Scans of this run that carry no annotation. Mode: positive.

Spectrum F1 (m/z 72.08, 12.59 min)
53.0389   6
55.0547   265
56.0497   10
57.0578   142
72.0810   999

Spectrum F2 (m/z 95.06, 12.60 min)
53.9978   999
54.0343   519
65.0914   29
68.0496   138
95.0602   867

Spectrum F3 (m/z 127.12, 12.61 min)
58.0656   139
84.0810   999
127.1225   112

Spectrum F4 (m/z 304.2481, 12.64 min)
53.0028   61
55.0547   131
69.0700   804
71.0491   24
83.0858   30
111.1163   999
199.1683   129

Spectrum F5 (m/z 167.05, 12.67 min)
108.0111   217
126.0217   999

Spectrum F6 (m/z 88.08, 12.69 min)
53.0389   33
60.0809   37
66.9280   24
70.0649   999
71.0491   41
71.0605   29

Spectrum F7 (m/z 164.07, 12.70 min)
51.0670   32
55.0543   29
82.0138   31
100.0242   999
118.0347   612
123.0405   142
128.0712   66
141.0511   72
146.0820   154

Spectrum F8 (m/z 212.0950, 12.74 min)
53.0023   20
58.0652   157
59.0494   28
70.0649   15
72.0806   125
88.0756   39
90.0915   78
123.0108   135
141.0210   7
168.0683   47
212.0958   999

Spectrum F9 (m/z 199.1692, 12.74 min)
53.0026   98
55.0543   144
69.0700   999
74.0964   24
83.0858   28
111.1164   693

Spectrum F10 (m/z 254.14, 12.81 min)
81.0335   316
107.1349   58
125.0054   332
128.9541   999
138.0431   74
160.0544   141

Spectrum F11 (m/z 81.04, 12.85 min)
51.0764   42
53.9979   381
54.0342   999
69.0671   44

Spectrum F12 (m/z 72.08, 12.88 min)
53.0026   6
53.0389   7
55.0547   277
56.0497   7
57.0578   148
59.0162   6
72.0810   999

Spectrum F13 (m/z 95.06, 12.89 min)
53.9977   998
54.0343   560
68.0496   71
95.0599   999

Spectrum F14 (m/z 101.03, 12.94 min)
55.0296   282
59.0606   999
60.0447   122
73.0400   33

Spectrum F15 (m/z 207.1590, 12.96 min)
50.9533   29
54.9969   33
55.0546   96
57.0701   362
67.9347   37
89.0596   999
101.0963   99
124.0866   44
133.0857   179
151.0975   224
161.2013   41
165.1129   58

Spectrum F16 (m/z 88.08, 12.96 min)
60.0809   25
70.0649   532
71.0684   32
88.0760   999

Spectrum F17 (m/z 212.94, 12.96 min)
58.0650   89
59.0687   35
62.9819   110
72.0810   40
90.0912   32
123.0107   28
128.9541   999
144.8654   20

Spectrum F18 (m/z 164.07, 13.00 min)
81.0336   36
82.0137   43
85.8834   31
91.9801   34
100.0242   999
107.9111   31
115.1174   32
118.0348   854
123.0405   175

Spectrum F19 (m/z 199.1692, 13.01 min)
53.0026   73
55.0548   138
69.0700   999
71.0492   26
111.1163   666
158.1530   20

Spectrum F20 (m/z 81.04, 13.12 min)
53.9976   285
54.0342   999

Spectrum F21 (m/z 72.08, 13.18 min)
53.0389   12
55.0547   322
56.0497   26
57.0578   161
72.0810   999

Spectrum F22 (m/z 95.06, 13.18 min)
53.9978   999
54.0343   528
66.0106   35
68.0496   91
84.9401   35
95.0601   866

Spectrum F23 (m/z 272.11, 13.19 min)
55.0543   120
65.0391   44
83.0492   275
111.0442   999

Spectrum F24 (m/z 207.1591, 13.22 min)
55.0543   122
57.0699   384
83.0851   68
89.0594   999
101.0964   79
107.0709   61
133.0858   103
143.0309   64
165.1130   74
203.7904   59
207.1593   77

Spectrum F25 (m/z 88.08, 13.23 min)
53.0026   27
53.0389   31
60.0809   45
67.0169   23
70.0650   999

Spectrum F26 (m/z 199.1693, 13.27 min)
53.0023   97
55.0544   163
69.0701   999
111.1164   674

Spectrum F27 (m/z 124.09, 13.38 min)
58.9016   59
68.9487   60
68.9775   65
80.0029   63
83.0607   108
103.8540   66
120.1276   101
124.0868   999

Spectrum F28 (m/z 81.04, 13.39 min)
53.9976   271
54.0342   999

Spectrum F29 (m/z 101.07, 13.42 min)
59.0606   999
60.0447   112
72.0810   25
101.0703   26

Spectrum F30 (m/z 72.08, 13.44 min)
53.0389   11
55.0547   255
56.0497   23
57.0578   161
72.0810   999

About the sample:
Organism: Homo sapiens
Acquired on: Q Exactive
Smoking: ExSmoker
Clinical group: resistant hypertension patients
Method: pHILIC, Q Exactive, positive mode MS/MS
Extract: chloroform/methanol/water (1:3:1)
Material: urine
Study: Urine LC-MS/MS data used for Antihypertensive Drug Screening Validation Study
